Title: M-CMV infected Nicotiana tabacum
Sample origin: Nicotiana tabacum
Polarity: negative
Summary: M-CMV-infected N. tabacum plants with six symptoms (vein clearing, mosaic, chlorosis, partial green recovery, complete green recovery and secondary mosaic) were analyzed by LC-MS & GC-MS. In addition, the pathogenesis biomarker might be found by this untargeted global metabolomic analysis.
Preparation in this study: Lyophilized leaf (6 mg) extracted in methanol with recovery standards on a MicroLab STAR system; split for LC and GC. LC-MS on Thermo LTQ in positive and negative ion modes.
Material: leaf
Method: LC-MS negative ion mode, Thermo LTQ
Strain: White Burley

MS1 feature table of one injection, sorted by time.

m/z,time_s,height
771.3,244,6.6e2
952.5,244,6.5e2
416.5,244,5.9e2
479.3,244,5.5e2
350.6,244,5.2e2
704.5,244,5.0e2
357.1,244,1.9e3
401.1,244,9.9e2
340.4,244,9.9e2
651.4,244,9.1e2
535.4,244,6.9e2
599.3,244,6.6e2
370.3,244,6.4e2
351.1,244,5.2e2
428.4,244,5.2e2
769.6,245,1.2e3
220.2,245,1.0e3
323.2,245,9.4e2
272.4,245,9.3e2
303.2,245,7.9e2
304.3,245,6.2e2
549.4,245,5.6e2
298.2,245,5.2e2
715.1,245,1.9e3
271.2,245,1.1e3
967.3,245,7.9e2
334.9,245,7.4e2
400.4,245,5.0e2
398.5,246,5.2e2
527.2,246,4.9e2
714.5,246,6.6e2
443.3,246,6.0e2
597.2,246,5.9e2
375.3,247,1.0e3
399.2,247,8.4e2
258.6,247,6.1e2
587.0,247,3.3e3
935.5,247,3.1e3
520.9,247,3.1e3
586.5,247,1.3e3
478.3,247,7.6e2
543.3,247,7.6e2
334.3,247,6.1e2
609.0,247,6.0e2
545.4,248,8.9e2
287.1,248,6.8e2
638.6,248,6.1e2
413.5,248,6.0e2
127.0,248,2.7e3
325.3,248,1.5e3
856.7,248,1.3e3
311.2,248,1.2e3
307.2,248,1.0e3
347.1,248,9.2e2
194.1,248,5.2e2
649.1,248,5.1e2
615.4,248,1.8e3
264.2,248,1.7e3
867.9,248,1.3e3
447.3,248,1.1e3
218.1,248,1.0e3
887.1,248,6.9e2
338.1,248,5.5e2
480.3,248,5.5e2
625.5,248,5.4e2
602.7,248,5.3e2
381.2,248,5.0e2
402.2,249,4.4e3
317.1,249,3.2e3
403.0,249,2.2e3
890.4,249,2.2e3
316.4,249,2.0e3
733.3,249,1.8e3
871.4,249,1.2e3
517.1,249,7.7e2
929.1,249,7.5e2
344.3,249,5.8e2
775.9,249,5.2e2
578.4,249,5.1e2
654.6,249,3.9e3
849.4,249,2.9e3
367.3,249,1.4e3
843.2,249,8.2e2
612.5,249,7.2e2
635.4,249,6.6e2
866.7,249,6.6e2
342.5,249,6.5e2
507.0,249,6.1e2
954.5,249,5.1e2
655.1,250,4.2e3
363.1,250,3.4e3
297.3,250,3.2e3
459.3,250,2.5e3
154.2,250,2.1e3
148.1,250,2.1e3
365.1,250,1.6e3
666.4,250,1.5e3
390.1,250,1.4e3
293.2,250,9.1e2
427.3,250,9.0e2
741.4,250,8.6e2
259.0,250,6.4e2
705.4,250,5.0e2
433.1,250,1.7e3
305.2,250,7.2e2
678.6,250,6.0e2
514.4,250,5.8e2
494.8,251,1.4e3
489.3,251,1.4e3
493.4,251,9.4e2
469.3,251,8.6e2
356.9,251,8.1e2
616.4,251,7.8e2
272.9,251,7.7e2
518.2,251,5.4e2
425.1,251,5.3e2
550.8,251,5.3e2
582.4,251,5.1e2
481.2,251,4.9e2
323.3,251,1.4e3
529.1,251,9.5e2
543.1,251,9.4e2
835.4,251,8.0e2
372.8,251,7.2e2
595.4,251,5.7e2
568.5,251,5.3e2
334.2,252,2.9e3
405.3,252,2.2e3
336.2,252,1.3e3
96.2,252,1.1e3
763.8,252,9.9e2
313.3,252,9.0e2
599.4,252,8.2e2
677.8,252,8.1e2
386.3,252,6.6e2
943.2,252,6.4e2
485.3,252,5.6e2
909.4,252,5.3e2
642.7,252,5.0e2
393.0,252,1.6e3
455.1,252,1.3e3
421.4,252,1.3e3
516.8,252,1.1e3
801.5,252,8.1e2
410.4,252,7.3e2
600.5,252,5.9e2
448.5,252,5.8e2
536.5,252,5.7e2
362.4,252,5.6e2
717.3,252,5.0e2
700.4,252,4.9e2
265.0,253,1.6e3
286.9,253,9.5e2
432.7,253,8.2e2
501.1,253,6.7e2
712.5,253,6.3e2
652.4,253,5.6e2
463.4,253,5.3e2
645.2,253,5.1e2
250.9,253,1.5e3
521.3,253,6.0e2
513.4,253,5.8e2
376.3,254,9.7e2
629.5,254,6.7e2
379.0,254,6.3e2
523.4,254,6.3e2
638.4,254,5.9e2
273.2,254,5.7e2
484.4,254,5.5e2
673.1,254,5.3e2
467.4,254,2.7e3
333.3,254,2.5e3
356.5,254,1.2e3
334.5,254,1.2e3
515.4,254,6.7e2
450.4,254,6.1e2
422.3,254,5.3e2
344.4,254,5.2e2
439.2,254,5.0e2
403.3,255,4.9e3
272.8,255,1.3e3
819.4,255,1.3e3
833.4,255,7.5e2
437.2,255,6.4e2
584.6,255,5.3e2
440.4,255,5.2e2
648.6,255,5.1e2
195.1,255,1.8e3
236.1,255,1.5e3
811.6,255,7.6e2
361.2,255,6.7e2
340.3,255,6.0e2
430.3,255,5.5e2
370.3,255,5.4e2
438.4,255,5.3e2
626.5,255,5.1e2
178.1,256,1.2e3
348.4,256,6.0e2
561.3,256,5.8e2
326.2,256,5.2e2
